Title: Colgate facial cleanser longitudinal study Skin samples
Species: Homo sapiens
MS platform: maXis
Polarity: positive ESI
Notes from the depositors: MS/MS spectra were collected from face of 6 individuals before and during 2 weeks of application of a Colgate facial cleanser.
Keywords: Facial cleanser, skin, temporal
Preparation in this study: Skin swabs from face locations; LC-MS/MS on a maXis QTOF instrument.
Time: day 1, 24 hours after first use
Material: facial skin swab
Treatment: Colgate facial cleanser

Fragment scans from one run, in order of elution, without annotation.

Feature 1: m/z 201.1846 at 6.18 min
strong (>30%): 101.0585 165.1576 182.1641

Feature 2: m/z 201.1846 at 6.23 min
strong (>30%): 88.0716 95.0798 164.1505

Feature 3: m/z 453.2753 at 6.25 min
strong (>30%): 227.1997
medium (5-30%): 89.0606 133.0850 177.1087 228.2020
weak (<5%): 102.0640 175.1008 183.1742 184.1858 221.1320 243.1474 283.1748 355.2841 435.1911

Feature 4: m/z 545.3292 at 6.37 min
strong (>30%): 545.3317
medium (5-30%): 487.3287
weak (<5%): 89.0558 97.1001 189.0830 211.1097 227.1266 261.2628 289.1801 305.1746 309.1705 345.1541 363.1660 543.3808

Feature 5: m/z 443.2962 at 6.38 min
strong (>30%): 443.2946
medium (5-30%): 95.0866 99.0838 109.0628 221.1577 229.9398 231.1389 289.2480 309.2401 339.2338 367.2622 399.1533 427.3720
weak (<5%): 249.1553

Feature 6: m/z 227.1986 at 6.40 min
strong (>30%): 113.0952 125.0940 153.0919 173.1287 181.1194 204.9599 209.1901 227.1969

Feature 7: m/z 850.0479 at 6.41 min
strong (>30%): 807.9910 850.0479
medium (5-30%): 95.0899 234.9666 272.9182 324.3356 357.9551 428.3813 543.9678 583.9748 655.9605 676.9795 809.0038 810.0157

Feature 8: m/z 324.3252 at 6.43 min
strong (>30%): 324.3242
weak (<5%): 85.0626 97.1008 113.1318 123.1193 175.1493 177.1317 179.1405 193.1571 243.2312 277.2111 279.2292 281.1530 309.2682

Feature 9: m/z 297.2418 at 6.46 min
strong (>30%): 95.0853 189.1097 192.1895 279.2291 297.2383
medium (5-30%): 159.1188 181.1622 197.1467 233.2299 251.1903 252.2440 255.2313 261.1898 295.1873

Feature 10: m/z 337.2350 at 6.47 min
strong (>30%): 337.2354
medium (5-30%): 99.1208 193.1265 320.2638
weak (<5%): 110.1020 235.1281 277.1778 279.2371 289.2120 293.2032 300.0941 335.2108

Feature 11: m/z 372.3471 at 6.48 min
strong (>30%): 283.2618 372.3450
medium (5-30%): 268.2616 284.2665 309.2921
weak (<5%): 125.0990 227.1233 237.1484 263.2480 279.2191 283.2191 315.1319 319.2056 356.2209

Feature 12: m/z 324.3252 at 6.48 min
strong (>30%): 324.3224
medium (5-30%): 98.1115
weak (<5%): 97.1036 133.1053 135.0784 191.1791 231.1752 235.1402 248.1389 259.1988 291.2032 293.2216 307.1495 307.2606

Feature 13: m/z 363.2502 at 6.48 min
strong (>30%): 363.2470
medium (5-30%): 105.0668 151.0963 155.0838 176.1064 187.1427 195.1310 212.2128 223.1314 281.2358 283.2574 361.2370
weak (<5%): 219.0615 342.1727

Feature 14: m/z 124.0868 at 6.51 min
strong (>30%): 124.0856
medium (5-30%): 123.0488 123.0923 123.9615
weak (<5%): 123.0739

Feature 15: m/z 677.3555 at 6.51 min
strong (>30%): 677.3466
medium (5-30%): 557.4018
weak (<5%): 101.0676 137.1297 179.1059 325.2376 325.2699 326.2270 408.2119 558.3839 558.4317 576.4136 675.3902 675.4454

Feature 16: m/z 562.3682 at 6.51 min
strong (>30%): 133.0850 465.3811 466.3800 482.4088
medium (5-30%): 177.1086 227.2430 255.2138 283.1729 294.2160 315.2889 421.3476 483.4084 484.4011 559.3256

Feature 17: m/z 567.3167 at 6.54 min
strong (>30%): 487.3607
medium (5-30%): 118.0902 133.0864 165.0972 173.1314 191.0947 211.2440 223.1582 240.2308 253.2015 485.3193 488.3669 553.4343 565.3806

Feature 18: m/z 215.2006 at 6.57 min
strong (>30%): 215.1991
medium (5-30%): 97.1039 101.0578 102.0645 103.0757

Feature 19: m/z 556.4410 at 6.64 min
strong (>30%): 539.4124 556.4332
medium (5-30%): 133.0846 177.1125 221.1400 371.2227 540.4142
weak (<5%): 89.0591 213.2222 257.2483 283.1797 495.3873 541.4234 553.4114

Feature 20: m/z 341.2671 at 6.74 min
strong (>30%): 339.2436 341.2663
medium (5-30%): 152.1154 163.0729 231.2099 232.2048 240.2302 309.2328 327.2911
weak (<5%): 203.1699 247.2031 293.1989 295.2304 324.2526

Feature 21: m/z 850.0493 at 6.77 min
strong (>30%): 808.0009 850.0428
medium (5-30%): 543.9557 675.9860 809.0042
weak (<5%): 283.2647 388.9750 451.9432 471.9583 509.2646 655.9843 696.0016 807.9075 847.5806

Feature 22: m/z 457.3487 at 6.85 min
strong (>30%): 457.3466
medium (5-30%): 107.0719 255.2325 256.2343
weak (<5%): 128.0727 137.1045 141.0935 188.1051 203.1786 207.0964 266.1732 266.2021 355.1818 441.3687

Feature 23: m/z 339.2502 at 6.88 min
strong (>30%): 339.2499
medium (5-30%): 337.1024
weak (<5%): 107.0829 129.0648 133.1040 142.9998 153.0900 223.1318 247.1433 274.1978 293.1967 293.2314 315.1597 337.2809

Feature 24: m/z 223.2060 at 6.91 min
strong (>30%): 205.2009 223.2041
medium (5-30%): 96.0908 107.0844 109.1036 121.0997 153.1254
weak (<5%): 135.1169

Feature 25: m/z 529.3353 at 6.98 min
strong (>30%): 529.3361
medium (5-30%): 319.1387 509.4053 510.4114 526.4324 527.4391
weak (<5%): 89.0587 133.0862 177.1126 271.2622 327.1984 471.3343 472.3400 511.4166

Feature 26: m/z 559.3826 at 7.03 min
strong (>30%): 559.3809
weak (<5%): 113.1324 135.0185 169.0914 256.2426 257.2442 263.1672 271.0999 331.1625 470.2927 514.3974 539.4117 556.3891 557.3412

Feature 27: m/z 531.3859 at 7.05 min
strong (>30%): 531.3832
medium (5-30%): 529.3435
weak (<5%): 96.0896 133.0868 149.1009 214.1651 293.1679 303.1925 306.2145 331.1613 333.3007 500.3396 528.3938 528.4544

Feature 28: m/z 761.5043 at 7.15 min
strong (>30%): 761.4999
medium (5-30%): 96.0926 204.1057 282.2516 383.3120 384.3132 419.2599 421.2264 463.2799 506.3272 507.2632
weak (<5%): 107.0877 227.1233 397.3958

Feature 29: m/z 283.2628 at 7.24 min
strong (>30%): 237.2226 243.2310
medium (5-30%): 95.0863 97.0989 111.1162 123.1185 149.1322 167.1427 207.2146 219.2100 225.2184 244.2343 261.2416 265.2494

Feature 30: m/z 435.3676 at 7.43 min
strong (>30%): 133.0843 239.1501 283.2600 284.2667 435.3648
medium (5-30%): 86.0986 89.0628 109.0631 117.0954 177.1120 199.1549 267.1798 353.3038 375.2717

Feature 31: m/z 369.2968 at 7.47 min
strong (>30%): 367.2805 369.2961
medium (5-30%): 86.0574 208.1677 233.2256 353.2349
weak (<5%): 97.0588 209.1904 324.3246 335.2945

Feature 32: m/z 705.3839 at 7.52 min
strong (>30%): 705.3855
medium (5-30%): 585.4334 625.4897
weak (<5%): 177.1124 239.0857 321.1499 325.2041 586.4411 587.4380 605.4423 626.4870 627.4871 703.4040 703.4436

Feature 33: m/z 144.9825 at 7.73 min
strong (>30%): 121.9672 144.9815
medium (5-30%): 103.9562 122.9692 131.9580
weak (<5%): 132.9518

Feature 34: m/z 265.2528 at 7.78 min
strong (>30%): 265.2510
medium (5-30%): 247.2402
weak (<5%): 94.0739 97.0996 107.0820 111.1155 123.1197 161.0604 163.1486 165.1600 181.1590 205.2020 248.2480 249.2503

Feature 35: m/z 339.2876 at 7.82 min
strong (>30%): 339.2869
medium (5-30%): 99.0803 135.1135 161.1273 209.0784 221.2259 278.2935 285.2737 293.2527 307.2577 337.1030
weak (<5%): 278.2614 337.1928 337.3204

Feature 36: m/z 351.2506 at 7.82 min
strong (>30%): 349.2713 351.2527
medium (5-30%): 177.1620 349.2004
weak (<5%): 121.1059 135.0793 135.1165 264.2676 287.2335 290.1934 335.3069 349.3600

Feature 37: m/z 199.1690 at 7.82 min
strong (>30%): 199.1682
medium (5-30%): 97.0920 102.0940

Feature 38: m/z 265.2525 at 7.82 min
strong (>30%): 265.2510
medium (5-30%): 95.0820 97.0996 111.1187 123.1207 205.2025 209.1303 221.2259 223.1437 241.1397 245.1472 247.2457
weak (<5%): 175.1863 263.1906

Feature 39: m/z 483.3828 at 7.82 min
strong (>30%): 481.3513 483.3761
weak (<5%): 95.0874 154.0947 163.1127 165.0881 177.0933 179.1088 191.1764 203.1808 207.0945 229.1241 239.2442 480.3448

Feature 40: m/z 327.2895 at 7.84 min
strong (>30%): 81.0680 109.1003 121.0993 181.1592 199.1676 247.2430 265.2532 266.2534 299.2655
medium (5-30%): 263.2420 269.2450 281.2532 300.2719 325.2633

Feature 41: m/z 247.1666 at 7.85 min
strong (>30%): 124.0867
medium (5-30%): 125.0897 125.8376 165.1109 189.1129

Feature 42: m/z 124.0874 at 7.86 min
strong (>30%): 124.0877
weak (<5%): 96.0419

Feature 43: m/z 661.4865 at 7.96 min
strong (>30%): 661.4851
medium (5-30%): 117.0911 137.0975 151.1124 175.1343 179.1026 273.2375 282.2544 283.1692 385.1557 545.3622 658.4714 659.4410 659.4903

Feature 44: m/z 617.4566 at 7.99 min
strong (>30%): 615.4056 617.4611
medium (5-30%): 234.1853 255.1577 273.2465 277.2219 291.2110 296.1966 311.2870 317.1701 319.1789 361.1667 373.2728 547.3640

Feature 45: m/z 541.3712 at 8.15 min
strong (>30%): 541.3655
medium (5-30%): 99.0463 135.0815 157.0957 183.1035 185.0402 231.0864 257.1567 269.1864 281.2938 283.2898 465.3620 539.3932 539.4166

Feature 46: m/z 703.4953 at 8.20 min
strong (>30%): 703.4919
medium (5-30%): 701.4739 701.5073
weak (<5%): 93.0703 141.0539 199.1458 312.2989 357.2104 363.2729 386.7148 420.2401 421.2243 503.3832 513.3604

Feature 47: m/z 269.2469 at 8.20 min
strong (>30%): 83.0874 85.1049 100.1195 141.1617 166.1708 219.2083 237.2090 240.2339 252.2696 269.2458

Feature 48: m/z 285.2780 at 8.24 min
strong (>30%): 285.2766
medium (5-30%): 83.0846 85.0969 153.1217 167.1212 167.1431 195.1769 209.1869 238.2201 240.2616 283.2568
weak (<5%): 229.2299

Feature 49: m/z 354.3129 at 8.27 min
strong (>30%): 331.3026 354.3175
medium (5-30%): 95.0191 97.1000 101.0613 111.0786 151.1129 179.1362 181.1034 237.2237 259.1532 279.2689 338.3495 349.2989

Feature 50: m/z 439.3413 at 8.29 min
strong (>30%): 439.3466
medium (5-30%): 325.1702 437.3305
weak (<5%): 123.1206 125.1319 179.1389 214.0908 215.0436 217.1958 229.1926 259.2348 260.1721 377.3557 423.3571

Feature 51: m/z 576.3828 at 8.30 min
strong (>30%): 576.3875
medium (5-30%): 89.0589 133.0865 177.1146 215.0934 265.1618 333.1840 421.2358 565.3955 565.8953 573.4120 573.9136 574.3978 574.4490

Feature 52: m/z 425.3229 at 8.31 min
strong (>30%): 425.3232
medium (5-30%): 203.1817 215.1830
weak (<5%): 107.0904 123.1114 209.1924 243.2139 244.2227 260.2473 273.2549 279.1783 297.2701 407.3688 423.3780

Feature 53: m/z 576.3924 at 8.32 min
strong (>30%): 89.0584 97.1024 101.0573 223.1082 229.1582 229.1896 253.2222 309.2405 334.2144 507.4028 561.4316 573.3917 574.4328 576.3862

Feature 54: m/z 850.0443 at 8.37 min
strong (>30%): 808.0024 850.0479
medium (5-30%): 228.9112 230.9230 245.9409 267.0214 320.9341 442.0286 451.3458 489.3397 675.9887 808.9963 847.5287 847.5774

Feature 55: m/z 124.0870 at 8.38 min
strong (>30%): 124.0866
medium (5-30%): 123.9646
weak (<5%): 124.0405

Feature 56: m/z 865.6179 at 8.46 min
strong (>30%): 865.6140
medium (5-30%): 125.1319 173.0918 183.0992 291.2204 395.2009 413.2589 453.2208 477.3513 520.3669 773.5391 809.5923 862.5698 863.6383

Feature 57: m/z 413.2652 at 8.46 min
strong (>30%): 395.3714 413.2631
medium (5-30%): 109.1056 119.0839 135.1208 147.1050 159.1126 161.1307 170.1607 187.1470 255.2131 287.2815 301.1367 411.3536

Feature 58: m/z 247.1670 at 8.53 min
strong (>30%): 124.0887 125.0916 247.1639
medium (5-30%): 148.0890 165.1094 204.0807 206.1592

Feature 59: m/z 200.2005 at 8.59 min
strong (>30%): 200.1988
medium (5-30%): 165.1289
weak (<5%): 95.8511

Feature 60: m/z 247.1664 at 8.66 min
strong (>30%): 124.0866 125.0915 247.1634
medium (5-30%): 148.0824 189.0573 213.1449
